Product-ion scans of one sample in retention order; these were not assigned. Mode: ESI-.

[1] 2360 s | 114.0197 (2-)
BEGIN PEAKS
96.0091 ... 100
114.0197 ... 32
72.9928 ... 18
72.0087 ... 7
52.0186 ... 7
132.9064 ... 4
85.9854 ... 4
99.3933 ... 4
118.0686 ... 4
104.1619 ... 3
74.7982 ... 3
57.4626 ... 3
85.5982 ... 3
END PEAKS

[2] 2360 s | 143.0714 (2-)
BEGIN PEAKS
143.0716 ... 100
59.0133 ... 43
83.0500 ... 31
125.0609 ... 26
99.0816 ... 25
57.0340 ... 17
97.0658 ... 10
73.0292 ... 8
71.0499 ... 6
119.9455 ... 5
99.0451 ... 5
119.2872 ... 5
107.1284 ... 5
139.2644 ... 4
63.0890 ... 4
131.9865 ... 4
115.5961 ... 4
82.8781 ... 4
52.3305 ... 4
80.5056 ... 4
52.6702 ... 4
58.5597 ... 4
END PEAKS

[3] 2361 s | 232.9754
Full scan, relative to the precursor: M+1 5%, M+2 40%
BEGIN PEAKS
59.0133 ... 100
188.9858 ... 5
214.9142 ... 4
END PEAKS

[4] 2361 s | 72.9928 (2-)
BEGIN PEAKS
72.9928 ... 100
59.1621 ... 1
79.7811 ... 1
64.7425 ... 1
89.1320 ... 1
88.2312 ... 1
67.3784 ... 1
62.3216 ... 1
50.4857 ... 1
END PEAKS

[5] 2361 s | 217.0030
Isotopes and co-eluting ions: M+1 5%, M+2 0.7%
BEGIN PEAKS
59.0133 ... 100
174.9926 ... 43
217.0031 ... 8
END PEAKS

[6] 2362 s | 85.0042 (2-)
BEGIN PEAKS
85.0042 ... 100
57.9929 ... 12
65.0665 ... 2
91.6331 ... 2
87.7761 ... 1
65.1961 ... 1
82.9079 ... 1
78.5380 ... 1
93.9887 ... 1
89.5404 ... 1
58.0219 ... 1
94.1029 ... 1
END PEAKS

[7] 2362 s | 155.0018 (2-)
BEGIN PEAKS
172.9581 ... 100
59.0132 ... 71
111.0817 ... 29
113.0610 ... 23
173.6187 ... 21
85.2569 ... 19
72.9927 ... 19
143.0611 ... 18
118.6461 ... 17
132.4116 ... 16
77.9270 ... 16
76.6870 ... 16
91.7024 ... 15
51.5693 ... 15
85.6294 ... 15
52.7059 ... 15
66.2942 ... 14
92.9994 ... 14
57.0185 ... 14
51.2625 ... 14
54.6872 ... 14
51.1795 ... 13
END PEAKS

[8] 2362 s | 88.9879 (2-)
BEGIN PEAKS
59.0133 ... 100
60.9926 ... 56
88.9879 ... 40
78.9683 ... 5
59.2008 ... 5
50.1763 ... 5
64.6274 ... 4
73.4251 ... 4
61.1014 ... 4
109.2762 ... 4
64.0772 ... 4
74.5339 ... 4
53.8165 ... 4
51.4943 ... 3
END PEAKS

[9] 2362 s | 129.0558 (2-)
BEGIN PEAKS
129.0559 ... 100
59.0133 ... 56
57.0341 ... 47
111.0450 ... 37
85.0657 ... 26
83.0500 ... 10
85.0294 ... 9
91.6330 ... 7
100.4199 ... 5
73.0290 ... 5
60.6543 ... 4
96.4204 ... 4
71.0132 ... 4
62.5348 ... 4
76.5030 ... 4
72.5351 ... 4
62.5457 ... 3
END PEAKS

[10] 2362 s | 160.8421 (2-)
BEGIN PEAKS
160.8423 ... 100
124.9462 ... 2
123.9303 ... 2
149.4156 ... 2
97.8738 ... 2
90.3473 ... 2
149.0012 ... 2
98.6222 ... 1
56.0982 ... 1
57.2690 ... 1
END PEAKS

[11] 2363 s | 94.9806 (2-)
BEGIN PEAKS
76.9697 ... 100
94.9806 ... 51
END PEAKS

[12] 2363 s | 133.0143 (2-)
BEGIN PEAKS
115.0038 ... 100
133.0144 ... 47
71.0135 ... 38
89.0243 ... 8
72.9928 ... 7
END PEAKS

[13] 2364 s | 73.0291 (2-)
BEGIN PEAKS
73.0291 ... 100
59.8593 ... 1
82.9512 ... 1
78.9800 ... 1
END PEAKS

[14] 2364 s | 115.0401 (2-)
BEGIN PEAKS
71.0499 ... 100
115.0402 ... 48
71.0134 ... 16
59.0132 ... 14
97.0295 ... 14
END PEAKS

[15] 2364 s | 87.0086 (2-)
BEGIN PEAKS
87.0086 ... 100
91.6330 ... 17
78.0826 ... 13
78.5274 ... 10
70.6333 ... 10
81.9551 ... 10
67.6356 ... 10
104.1187 ... 10
101.4190 ... 9
68.0345 ... 9
74.9995 ... 9
64.7214 ... 9
69.2483 ... 9
END PEAKS

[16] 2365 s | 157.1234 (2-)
BEGIN PEAKS
157.1235 ... 100
139.0768 ... 12
113.0972 ... 11
97.0659 ... 11
75.0085 ... 8
59.0132 ... 6
113.0608 ... 5
111.0816 ... 2
132.8707 ... 2
103.9894 ... 1
126.4141 ... 1
61.3757 ... 1
71.0655 ... 1
59.7490 ... 1
65.5095 ... 1
82.6149 ... 1
END PEAKS

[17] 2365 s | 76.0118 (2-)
BEGIN PEAKS
76.0118 ... 100
73.9961 ... 3
63.6280 ... 2
87.4731 ... 2
63.8080 ... 2
89.2400 ... 2
83.5564 ... 2
52.0740 ... 2
51.2109 ... 2
60.9536 ... 2
END PEAKS

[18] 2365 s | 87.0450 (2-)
BEGIN PEAKS
87.0450 ... 100
80.0065 ... 5
56.6972 ... 4
84.1807 ... 4
91.6332 ... 4
70.4265 ... 4
59.4704 ... 4
63.9481 ... 4
56.7378 ... 4
END PEAKS

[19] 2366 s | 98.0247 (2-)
BEGIN PEAKS
98.0248 ... 100
71.0134 ... 1
71.0287 ... 1
58.6664 ... 1
67.5844 ... 1
85.1543 ... 1
68.3703 ... 1
68.0137 ... 1
73.0190 ... 1
108.0728 ... 1
60.6555 ... 1
55.5931 ... 1
65.0488 ... 1
55.2729 ... 1
END PEAKS

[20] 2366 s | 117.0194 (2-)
BEGIN PEAKS
73.0291 ... 100
117.0194 ... 23
99.0088 ... 10
END PEAKS

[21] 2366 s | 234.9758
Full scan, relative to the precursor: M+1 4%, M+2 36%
BEGIN PEAKS
59.0133 ... 100
131.9727 ... 12
175.9626 ... 8
END PEAKS

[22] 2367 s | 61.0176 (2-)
BEGIN PEAKS
61.0176 ... 100
60.9881 ... 9
60.9926 ... 5
END PEAKS

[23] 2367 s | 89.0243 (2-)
BEGIN PEAKS
89.0243 ... 100
59.0133 ... 81
60.9926 ... 34
84.5149 ... 4
106.2089 ... 4
103.4363 ... 3
92.8391 ... 3
83.7495 ... 3
70.0014 ... 3
95.2575 ... 3
74.2827 ... 3
70.6075 ... 3
71.1138 ... 3
108.4516 ... 3
73.9517 ... 3
END PEAKS

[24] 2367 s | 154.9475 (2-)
BEGIN PEAKS
154.9475 ... 100
111.0816 ... 3
172.9578 ... 3
72.9927 ... 2
132.3989 ... 2
59.0134 ... 1
132.3931 ... 1
83.0501 ... 1
98.7362 ... 1
64.6344 ... 1
109.7076 ... 1
58.3921 ... 1
95.0502 ... 1
70.4604 ... 1
59.8400 ... 1
63.3748 ... 1
66.3977 ... 1
78.7264 ... 1
58.0071 ... 1
54.5941 ... 1
END PEAKS

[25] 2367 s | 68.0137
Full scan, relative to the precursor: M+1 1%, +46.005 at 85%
BEGIN PEAKS
68.0137 ... 100
50.0030 ... 58
END PEAKS

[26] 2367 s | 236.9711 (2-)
BEGIN PEAKS
59.0133 ... 100
194.9818 ... 18
133.9683 ... 12
177.9583 ... 6
END PEAKS

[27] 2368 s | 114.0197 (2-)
BEGIN PEAKS
96.0090 ... 100
114.0198 ... 28
72.9927 ... 21
52.0185 ... 19
72.0087 ... 9
131.7390 ... 5
63.2210 ... 4
86.0247 ... 4
64.3347 ... 4
69.9766 ... 4
128.4499 ... 4
109.3010 ... 4
77.2158 ... 4
81.4270 ... 4
78.3732 ... 4
85.0898 ... 4
72.6304 ... 3
64.4499 ... 3
74.8782 ... 3
54.6957 ... 3
61.0410 ... 3
73.7849 ... 3
END PEAKS

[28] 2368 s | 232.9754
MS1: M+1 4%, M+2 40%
BEGIN PEAKS
59.0133 ... 100
214.9143 ... 6
188.9857 ... 6
END PEAKS

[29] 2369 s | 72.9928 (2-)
BEGIN PEAKS
72.9928 ... 100
70.9763 ... 1
78.3673 ... 1
59.4758 ... 1
82.4697 ... 1
57.6462 ... 1
57.5510 ... 1
65.8123 ... 1
50.5451 ... 1
END PEAKS

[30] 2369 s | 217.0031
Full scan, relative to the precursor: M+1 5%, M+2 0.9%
BEGIN PEAKS
59.0133 ... 100
174.9927 ... 47
217.0033 ... 8
END PEAKS

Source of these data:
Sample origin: Mus musculus
MS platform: Thermo Exactive Plus Orbitrap
Material: bone marrow-derived macrophages
Genotype: wild type
Time: 9 h
Method: HILIC, negative mode
Treatment: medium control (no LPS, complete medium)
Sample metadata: chromatography: HILIC; XBridge BEH Amide (150 x 2.1mm, 2.5um)
Project: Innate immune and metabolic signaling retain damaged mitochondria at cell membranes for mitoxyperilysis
